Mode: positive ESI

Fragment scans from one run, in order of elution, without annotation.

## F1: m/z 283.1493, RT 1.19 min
MZ=117.0343|INT=8.0;MZ=123.0491|INT=12.4;MZ=165.0909|INT=8.4;MZ=175.0745|INT=13.0;MZ=193.0774|INT=8.4;
MZ=203.9555|INT=10.7;MZ=221.9995|INT=8.0;MZ=233.0077|INT=11.0;MZ=273.0221|INT=10.0;MZ=283.1481|INT=100.0

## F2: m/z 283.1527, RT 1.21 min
MZ=97.0677|INT=11.5;MZ=164.1043|INT=11.5;MZ=165.0259|INT=8.3;MZ=187.0747|INT=8.6;MZ=217.0468|INT=12.7;
MZ=227.0756|INT=10.2;MZ=249.0274|INT=9.2;MZ=261.0605|INT=12.4;MZ=281.1321|INT=8.6;MZ=283.1505|INT=100.0

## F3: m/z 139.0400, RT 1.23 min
MZ=95.0446|INT=8.5;MZ=95.0842|INT=4.3;MZ=97.0612|INT=5.9;MZ=98.0675|INT=12.8;MZ=99.0226|INT=5.4;
MZ=121.0275|INT=100.0;MZ=122.0259|INT=6.4;MZ=126.0453|INT=5.0;MZ=139.0366|INT=50.8

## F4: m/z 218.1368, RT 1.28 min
MZ=85.0264|INT=5.4;MZ=99.0394|INT=11.5;MZ=111.0782|INT=7.1;MZ=119.0886|INT=5.8;MZ=137.0927|INT=13.2;
MZ=155.1120|INT=8.3;MZ=165.0881|INT=18.6;MZ=167.1101|INT=8.3;MZ=183.1003|INT=100.0;MZ=184.1043|INT=12.9

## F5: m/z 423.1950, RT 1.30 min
MZ=123.0436|INT=6.3;MZ=139.0330|INT=8.6;MZ=221.0820|INT=5.5;MZ=223.0940|INT=100.0;MZ=224.0985|INT=15.8;
MZ=225.1100|INT=59.6;MZ=226.1113|INT=6.4;MZ=291.0871|INT=17.8;MZ=292.0887|INT=4.1;MZ=362.1571|INT=4.2

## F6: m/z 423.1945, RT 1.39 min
MZ=139.0377|INT=4.0;MZ=223.0932|INT=100.0;MZ=224.0982|INT=6.1;MZ=225.1095|INT=35.1;MZ=291.0858|INT=16.6;
MZ=292.0875|INT=3.3

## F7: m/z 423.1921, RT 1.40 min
MZ=123.0420|INT=5.9;MZ=139.0389|INT=6.9;MZ=165.0541|INT=3.8;MZ=223.0943|INT=100.0;MZ=224.0976|INT=8.5;
MZ=225.1077|INT=28.2;MZ=291.0857|INT=13.9;MZ=292.0922|INT=3.8

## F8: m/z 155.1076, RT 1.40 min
MZ=81.0652|INT=7.8;MZ=97.0644|INT=15.1;MZ=99.0421|INT=12.0;MZ=110.0668|INT=7.3;MZ=113.0742|INT=7.0;
MZ=127.0372|INT=7.8;MZ=133.0522|INT=7.6;MZ=137.0228|INT=8.1;MZ=139.0760|INT=7.3;MZ=155.1056|INT=100.0

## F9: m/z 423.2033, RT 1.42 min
MZ=123.0456|INT=6.6;MZ=139.0371|INT=7.4;MZ=140.0440|INT=3.9;MZ=221.0715|INT=6.5;MZ=223.0928|INT=100.0;
MZ=224.1018|INT=11.2;MZ=225.0665|INT=5.0;MZ=225.1071|INT=40.2;MZ=227.1370|INT=4.2;MZ=291.0851|INT=21.3

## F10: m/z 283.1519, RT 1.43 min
MZ=139.0361|INT=6.9;MZ=151.0769|INT=6.9;MZ=220.0039|INT=6.7;MZ=226.1113|INT=6.9;MZ=237.0239|INT=9.0;
MZ=265.0791|INT=8.4;MZ=265.1375|INT=9.0;MZ=267.1566|INT=8.8;MZ=281.1394|INT=11.7;MZ=283.1521|INT=100.0

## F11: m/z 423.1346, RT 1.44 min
MZ=123.0425|INT=4.4;MZ=139.0373|INT=9.1;MZ=221.0742|INT=3.2;MZ=223.0948|INT=100.0;MZ=224.0982|INT=15.4;
MZ=225.1080|INT=27.6;MZ=291.0837|INT=16.7

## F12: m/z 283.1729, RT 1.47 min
MZ=99.1149|INT=70.2;MZ=117.0848|INT=83.0;MZ=133.0835|INT=100.0;MZ=139.0343|INT=68.1;MZ=154.9835|INT=87.3;
MZ=167.1077|INT=53.2;MZ=177.1163|INT=57.4;MZ=214.0689|INT=53.2;MZ=221.0468|INT=46.8;MZ=225.0455|INT=63.8

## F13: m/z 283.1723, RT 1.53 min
MZ=129.0721|INT=65.9;MZ=133.0876|INT=76.6;MZ=147.0922|INT=100.0;MZ=168.9192|INT=68.0;MZ=171.0960|INT=89.3;
MZ=183.0988|INT=63.8;MZ=195.0333|INT=70.2;MZ=243.0169|INT=65.9;MZ=247.0926|INT=80.8;MZ=247.1467|INT=61.7

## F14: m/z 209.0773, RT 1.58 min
MZ=99.0428|INT=7.0;MZ=151.0760|INT=7.0;MZ=166.0484|INT=7.8;MZ=175.0633|INT=10.5;MZ=177.0576|INT=12.9;
MZ=189.0787|INT=8.4;MZ=193.0550|INT=11.6;MZ=195.9808|INT=8.9;MZ=197.0569|INT=7.8;MZ=209.0784|INT=100.0

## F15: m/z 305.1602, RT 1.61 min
MZ=104.0427|INT=3.7;MZ=137.0575|INT=45.2;MZ=138.0628|INT=6.6;MZ=140.0413|INT=3.7;MZ=188.0812|INT=4.0;
MZ=197.0561|INT=5.1;MZ=255.0665|INT=3.8;MZ=269.1416|INT=6.9;MZ=303.1462|INT=6.5;MZ=305.1569|INT=100.0

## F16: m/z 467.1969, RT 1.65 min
MZ=223.0913|INT=28.0;MZ=225.0787|INT=34.7;MZ=251.0969|INT=24.0;MZ=253.0671|INT=24.7;MZ=266.1030|INT=27.3;
MZ=267.0747|INT=26.0;MZ=267.1197|INT=100.0;MZ=269.1319|INT=23.3;MZ=281.0941|INT=32.7;MZ=437.0877|INT=25.3

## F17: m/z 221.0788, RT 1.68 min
MZ=83.0466|INT=7.2;MZ=138.0613|INT=7.8;MZ=161.0361|INT=6.9;MZ=167.1080|INT=13.8;MZ=177.0822|INT=9.3;
MZ=181.0479|INT=12.0;MZ=184.1023|INT=8.4;MZ=187.0423|INT=8.7;MZ=205.1256|INT=12.9;MZ=221.0796|INT=100.0

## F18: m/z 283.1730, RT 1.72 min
MZ=89.0578|INT=82.0;MZ=101.0569|INT=28.2;MZ=133.0827|INT=100.0;MZ=141.0872|INT=51.3;MZ=167.0668|INT=51.3;
MZ=177.1094|INT=35.9;MZ=208.0516|INT=39.3;MZ=249.1166|INT=27.3;MZ=265.1262|INT=31.6;MZ=281.1349|INT=32.5

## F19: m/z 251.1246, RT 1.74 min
MZ=89.0570|INT=7.1;MZ=126.0356|INT=9.0;MZ=127.0374|INT=9.0;MZ=179.0968|INT=6.8;MZ=181.0938|INT=8.8;
MZ=207.0563|INT=7.3;MZ=207.1091|INT=6.8;MZ=213.0819|INT=7.9;MZ=225.1152|INT=9.0;MZ=251.1235|INT=100.0

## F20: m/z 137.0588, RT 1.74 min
MZ=91.0510|INT=6.9;MZ=96.0158|INT=12.0;MZ=109.0630|INT=11.8;MZ=111.0623|INT=7.7;MZ=122.0334|INT=26.6;
MZ=123.0245|INT=8.7;MZ=131.0030|INT=4.3;MZ=137.0590|INT=100.0

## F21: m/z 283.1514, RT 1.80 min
MZ=93.0658|INT=8.2;MZ=95.0465|INT=9.4;MZ=137.0917|INT=8.5;MZ=145.0639|INT=8.5;MZ=158.9984|INT=11.6;
MZ=229.1310|INT=9.9;MZ=251.1380|INT=9.4;MZ=252.1252|INT=10.5;MZ=265.1416|INT=10.5;MZ=283.1490|INT=100.0

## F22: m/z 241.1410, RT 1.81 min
MZ=145.0961|INT=9.0;MZ=149.0973|INT=9.0;MZ=181.0485|INT=9.9;MZ=181.0844|INT=11.2;MZ=195.0627|INT=9.4;
MZ=198.0663|INT=7.8;MZ=207.1376|INT=7.2;MZ=223.0937|INT=7.4;MZ=225.0412|INT=7.4;MZ=241.1404|INT=100.0

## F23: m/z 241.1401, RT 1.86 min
MZ=85.0633|INT=8.0;MZ=138.0335|INT=8.4;MZ=176.0352|INT=8.2;MZ=179.1057|INT=17.5;MZ=181.0842|INT=8.9;
MZ=195.1100|INT=9.3;MZ=207.1372|INT=9.5;MZ=223.1395|INT=12.5;MZ=224.1424|INT=8.0;MZ=241.1408|INT=100.0

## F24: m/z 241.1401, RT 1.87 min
MZ=98.0701|INT=10.9;MZ=99.0412|INT=15.6;MZ=101.0583|INT=17.8;MZ=107.0834|INT=16.2;MZ=135.0783|INT=14.7;
MZ=151.0789|INT=12.2;MZ=153.1289|INT=11.6;MZ=165.0912|INT=11.6;MZ=177.0964|INT=12.2;MZ=241.1422|INT=100.0

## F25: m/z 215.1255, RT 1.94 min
MZ=95.0483|INT=14.0;MZ=98.9783|INT=9.1;MZ=121.0651|INT=10.3;MZ=137.0955|INT=16.4;MZ=150.1033|INT=11.2;
MZ=152.0565|INT=8.5;MZ=168.0768|INT=16.7;MZ=179.1065|INT=12.8;MZ=197.1179|INT=14.6;MZ=215.1246|INT=100.0

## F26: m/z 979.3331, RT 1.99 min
MZ=185.0797|INT=6.6;MZ=498.1462|INT=13.4;MZ=498.6533|INT=4.0;MZ=501.1576|INT=100.0;MZ=502.1606|INT=18.0;
MZ=503.1612|INT=3.0;MZ=737.2308|INT=4.6

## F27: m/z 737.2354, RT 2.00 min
MZ=87.0424|INT=5.4;MZ=185.0795|INT=26.9;MZ=201.0057|INT=4.5;MZ=351.1006|INT=8.8;MZ=403.0971|INT=5.0;
MZ=406.1114|INT=6.7;MZ=498.1503|INT=100.0;MZ=499.1512|INT=17.1;MZ=517.1259|INT=11.6;MZ=737.2382|INT=4.0

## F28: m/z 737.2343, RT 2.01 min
MZ=185.0764|INT=31.5;MZ=201.0075|INT=7.3;MZ=259.0635|INT=14.5;MZ=281.1031|INT=7.1;MZ=453.1280|INT=6.2;
MZ=498.1487|INT=100.0;MZ=499.1588|INT=20.1;MZ=499.6508|INT=9.4;MZ=501.1591|INT=15.8;MZ=517.1221|INT=10.8

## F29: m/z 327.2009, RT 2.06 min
MZ=89.0565|INT=43.1;MZ=133.0844|INT=64.8;MZ=177.1135|INT=50.3;MZ=183.0984|INT=13.7;MZ=211.1391|INT=9.4;
MZ=219.1057|INT=11.3;MZ=246.1227|INT=14.2;MZ=325.1228|INT=9.2;MZ=325.1638|INT=84.1;MZ=327.2018|INT=100.0

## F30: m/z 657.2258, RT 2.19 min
MZ=156.0106|INT=27.3;MZ=207.1365|INT=10.5;MZ=225.1549|INT=4.7;MZ=271.0311|INT=100.0;MZ=272.0338|INT=21.1;
MZ=273.0301|INT=4.7

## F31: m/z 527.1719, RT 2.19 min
MZ=156.0116|INT=24.3;MZ=220.0739|INT=6.8;MZ=221.0707|INT=5.3;MZ=271.0308|INT=15.1;MZ=281.1370|INT=8.3;
MZ=283.1186|INT=8.8;MZ=283.1503|INT=25.7;MZ=329.0790|INT=5.2;MZ=465.1714|INT=6.3;MZ=527.1737|INT=100.0

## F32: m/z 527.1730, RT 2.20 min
MZ=221.0744|INT=8.3;MZ=265.1370|INT=7.1;MZ=267.1174|INT=5.8;MZ=269.1332|INT=9.0;MZ=271.0339|INT=13.5;
MZ=281.1346|INT=11.2;MZ=283.1492|INT=27.1;MZ=284.1568|INT=6.9;MZ=329.0861|INT=13.5;MZ=527.1752|INT=100.0

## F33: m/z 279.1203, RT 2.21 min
MZ=108.0425|INT=16.5;MZ=109.1257|INT=16.5;MZ=162.0728|INT=15.6;MZ=186.9821|INT=15.2;MZ=193.0882|INT=19.6;
MZ=221.0749|INT=24.1;MZ=243.1217|INT=15.6;MZ=262.1470|INT=25.9;MZ=271.1220|INT=16.5;MZ=279.1198|INT=100.0

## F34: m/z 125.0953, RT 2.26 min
MZ=83.0483|INT=17.2;MZ=84.9576|INT=3.9;MZ=107.0837|INT=83.7;MZ=119.0589|INT=5.4;MZ=125.0962|INT=100.0

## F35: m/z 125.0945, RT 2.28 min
MZ=79.0500|INT=7.1;MZ=83.0444|INT=13.1;MZ=84.9590|INT=11.2;MZ=107.0829|INT=52.1;MZ=112.0286|INT=6.9;
MZ=125.0944|INT=100.0

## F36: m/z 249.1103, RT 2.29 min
MZ=119.0832|INT=9.5;MZ=153.1002|INT=6.5;MZ=166.0678|INT=6.3;MZ=170.0839|INT=8.2;MZ=215.1362|INT=6.0;
MZ=218.0642|INT=8.0;MZ=228.0684|INT=10.1;MZ=231.0677|INT=8.8;MZ=231.1020|INT=7.6;MZ=249.1081|INT=100.0

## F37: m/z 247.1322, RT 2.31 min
MZ=95.0477|INT=19.1;MZ=133.1087|INT=12.9;MZ=150.0987|INT=13.7;MZ=157.1097|INT=13.7;MZ=191.1057|INT=18.0;
MZ=196.0863|INT=23.4;MZ=199.1098|INT=19.9;MZ=217.1189|INT=17.7;MZ=229.1216|INT=15.9;MZ=247.1334|INT=100.0

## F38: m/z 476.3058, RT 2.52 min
MZ=89.0578|INT=58.0;MZ=133.0838|INT=29.8;MZ=177.1087|INT=21.5;MZ=216.1234|INT=28.8;MZ=260.1138|INT=38.4;
MZ=415.2526|INT=19.1;MZ=459.2809|INT=100.0;MZ=460.2841|INT=24.0;MZ=474.2328|INT=39.1;MZ=476.3079|INT=53.7

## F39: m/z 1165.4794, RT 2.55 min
MZ=249.1118|INT=100.0;MZ=250.1148|INT=14.0;MZ=251.1250|INT=5.0;MZ=267.1223|INT=58.6;MZ=268.1257|INT=9.2;
MZ=421.1855|INT=4.3

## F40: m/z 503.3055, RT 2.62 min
MZ=89.0574|INT=76.9;MZ=90.0621|INT=14.1;MZ=133.0844|INT=70.1;MZ=177.1107|INT=73.7;MZ=189.0845|INT=12.4;
MZ=221.1374|INT=15.3;MZ=265.1375|INT=15.1;MZ=283.1786|INT=16.3;MZ=459.2767|INT=12.9;MZ=503.3078|INT=100.0

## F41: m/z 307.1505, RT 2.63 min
MZ=135.0788|INT=2.6;MZ=149.1324|INT=2.7;MZ=155.1056|INT=2.2;MZ=167.0725|INT=2.4;MZ=221.0893|INT=2.4;
MZ=249.1109|INT=2.7;MZ=289.1396|INT=6.4;MZ=305.1082|INT=2.3;MZ=305.1378|INT=10.1;MZ=307.1523|INT=100.0

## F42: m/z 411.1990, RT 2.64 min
MZ=151.0370|INT=2.1;MZ=214.0816|INT=2.8;MZ=215.0850|INT=2.7;MZ=241.0667|INT=2.2;MZ=251.1760|INT=2.4;
MZ=375.2161|INT=2.2;MZ=391.2246|INT=3.2;MZ=409.1839|INT=8.3;MZ=409.2190|INT=15.6;MZ=411.2005|INT=100.0

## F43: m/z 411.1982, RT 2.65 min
MZ=188.1054|INT=2.6;MZ=196.0678|INT=4.3;MZ=201.1177|INT=2.8;MZ=211.1118|INT=2.7;MZ=213.0739|INT=3.3;
MZ=233.1182|INT=4.4;MZ=373.1666|INT=2.9;MZ=409.1851|INT=16.1;MZ=409.2234|INT=29.2;MZ=411.1981|INT=100.0

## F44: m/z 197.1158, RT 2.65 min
MZ=95.0460|INT=8.0;MZ=109.0624|INT=11.9;MZ=133.0973|INT=7.2;MZ=137.0583|INT=7.7;MZ=140.0416|INT=7.5;
MZ=151.0761|INT=8.0;MZ=161.0942|INT=12.8;MZ=179.0670|INT=10.6;MZ=179.1059|INT=34.6;MZ=197.1151|INT=100.0

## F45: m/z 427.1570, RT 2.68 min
MZ=165.0892|INT=5.7;MZ=185.1005|INT=6.0;MZ=189.0905|INT=6.8;MZ=247.1298|INT=6.7;MZ=265.0948|INT=7.1;
MZ=265.1379|INT=9.4;MZ=309.1674|INT=6.3;MZ=425.2095|INT=18.4;MZ=425.2446|INT=10.8;MZ=427.1586|INT=100.0

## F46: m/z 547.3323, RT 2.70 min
MZ=89.0568|INT=58.5;MZ=133.0844|INT=75.0;MZ=177.1122|INT=49.2;MZ=181.0503|INT=11.6;MZ=221.1387|INT=11.5;
MZ=227.1642|INT=9.5;MZ=267.1566|INT=31.1;MZ=307.1513|INT=23.7;MZ=545.1959|INT=16.1;MZ=547.3347|INT=100.0

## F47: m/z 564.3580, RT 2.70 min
MZ=89.0576|INT=19.8;MZ=133.0836|INT=29.1;MZ=267.1560|INT=38.8;MZ=307.1500|INT=20.3;MZ=321.1248|INT=15.4;
MZ=323.1462|INT=16.2;MZ=387.1506|INT=17.7;MZ=547.3318|INT=86.5;MZ=548.3324|INT=23.8;MZ=564.3600|INT=100.0

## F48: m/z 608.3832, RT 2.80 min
MZ=133.0851|INT=30.0;MZ=177.1086|INT=30.9;MZ=267.1570|INT=58.1;MZ=307.1488|INT=28.7;MZ=309.1625|INT=28.1;
MZ=325.1924|INT=47.1;MZ=365.1844|INT=32.4;MZ=367.2100|INT=26.1;MZ=591.3572|INT=34.8;MZ=608.3857|INT=100.0

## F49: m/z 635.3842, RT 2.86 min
MZ=89.0584|INT=50.0;MZ=133.0866|INT=61.2;MZ=177.1120|INT=28.0;MZ=211.1716|INT=25.1;MZ=265.1392|INT=22.6;
MZ=265.1691|INT=17.5;MZ=351.1768|INT=50.7;MZ=351.2105|INT=16.4;MZ=353.1972|INT=23.3;MZ=635.3859|INT=100.0

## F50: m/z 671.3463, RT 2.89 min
MZ=181.0490|INT=10.7;MZ=184.0751|INT=3.4;MZ=283.0607|INT=3.7;MZ=345.1477|INT=4.4;MZ=383.2107|INT=4.1;
MZ=390.0707|INT=4.1;MZ=391.1761|INT=3.7;MZ=395.2135|INT=5.3;MZ=613.3458|INT=13.9;MZ=671.3472|INT=100.0

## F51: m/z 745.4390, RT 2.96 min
MZ=109.0993|INT=4.9;MZ=119.0834|INT=4.3;MZ=135.1160|INT=9.4;MZ=175.1480|INT=7.9;MZ=193.1582|INT=14.2;
MZ=211.1687|INT=100.0;MZ=212.1709|INT=16.4;MZ=373.2218|INT=25.6;MZ=374.2245|INT=7.1

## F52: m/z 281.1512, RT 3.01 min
MZ=107.0469|INT=100.0;MZ=121.0628|INT=41.6;MZ=123.0400|INT=68.1;MZ=133.0632|INT=55.2;MZ=147.0786|INT=48.8;
MZ=161.0960|INT=28.0;MZ=183.0982|INT=24.4;MZ=187.1094|INT=76.4;MZ=245.1529|INT=25.8;MZ=268.0948|INT=79.9

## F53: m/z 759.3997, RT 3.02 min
MZ=329.1422|INT=10.6;MZ=365.1650|INT=10.6;MZ=409.2223|INT=14.0;MZ=445.1165|INT=10.0;MZ=453.2007|INT=10.0;
MZ=474.2186|INT=8.9;MZ=531.1516|INT=8.9;MZ=701.3933|INT=11.3;MZ=702.3944|INT=10.2;MZ=759.3958|INT=100.0

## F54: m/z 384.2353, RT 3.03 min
MZ=80.0520|INT=24.2;MZ=89.0571|INT=97.6;MZ=102.0669|INT=36.1;MZ=124.0800|INT=49.5;MZ=133.0847|INT=100.0;
MZ=146.0914|INT=20.0;MZ=155.0966|INT=43.3;MZ=177.1122|INT=96.6;MZ=221.1379|INT=25.0;MZ=382.1860|INT=22.8

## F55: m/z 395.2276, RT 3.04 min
MZ=89.0573|INT=53.2;MZ=133.0832|INT=41.1;MZ=144.0749|INT=17.1;MZ=166.0880|INT=60.7;MZ=177.1112|INT=22.3;
MZ=188.1057|INT=28.9;MZ=262.1537|INT=100.0;MZ=263.1568|INT=15.6;MZ=393.1817|INT=45.1;MZ=393.2240|INT=27.9

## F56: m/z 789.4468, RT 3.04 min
MZ=167.0316|INT=1.5;MZ=383.2061|INT=1.7;MZ=407.2054|INT=2.9;MZ=409.2204|INT=1.7;MZ=413.1921|INT=1.6;
MZ=451.2637|INT=1.8;MZ=465.2436|INT=1.9;MZ=625.3077|INT=1.6;MZ=786.4921|INT=2.7;MZ=789.4464|INT=100.0

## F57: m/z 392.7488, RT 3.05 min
MZ=89.0573|INT=39.9;MZ=133.0842|INT=23.8;MZ=177.1121|INT=26.7;MZ=188.0998|INT=14.1;MZ=210.1169|INT=8.9;
MZ=221.1367|INT=10.9;MZ=262.1553|INT=100.0;MZ=263.1576|INT=16.6;MZ=391.1733|INT=13.0;MZ=391.2068|INT=21.8

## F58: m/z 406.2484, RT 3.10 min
MZ=80.0519|INT=10.1;MZ=89.0574|INT=100.0;MZ=102.0662|INT=14.4;MZ=124.0792|INT=31.1;MZ=133.0849|INT=83.8;
MZ=146.0924|INT=18.8;MZ=155.0969|INT=37.4;MZ=177.1109|INT=59.8;MZ=199.1226|INT=12.6;MZ=221.1385|INT=24.4

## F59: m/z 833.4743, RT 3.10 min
MZ=151.0387|INT=15.8;MZ=181.0482|INT=23.7;MZ=199.0608|INT=7.9;MZ=313.0903|INT=4.2;MZ=343.0912|INT=3.4;
MZ=435.2356|INT=4.0;MZ=453.2809|INT=4.8;MZ=829.5245|INT=7.2;MZ=831.2294|INT=8.1;MZ=833.4740|INT=100.0

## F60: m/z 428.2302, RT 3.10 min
MZ=89.0542|INT=4.5;MZ=123.0891|INT=5.2;MZ=127.1094|INT=4.9;MZ=188.1012|INT=6.7;MZ=221.1371|INT=5.6;
MZ=232.0680|INT=4.6;MZ=325.1193|INT=4.5;MZ=426.2284|INT=8.2;MZ=426.2584|INT=8.8;MZ=428.2299|INT=100.0
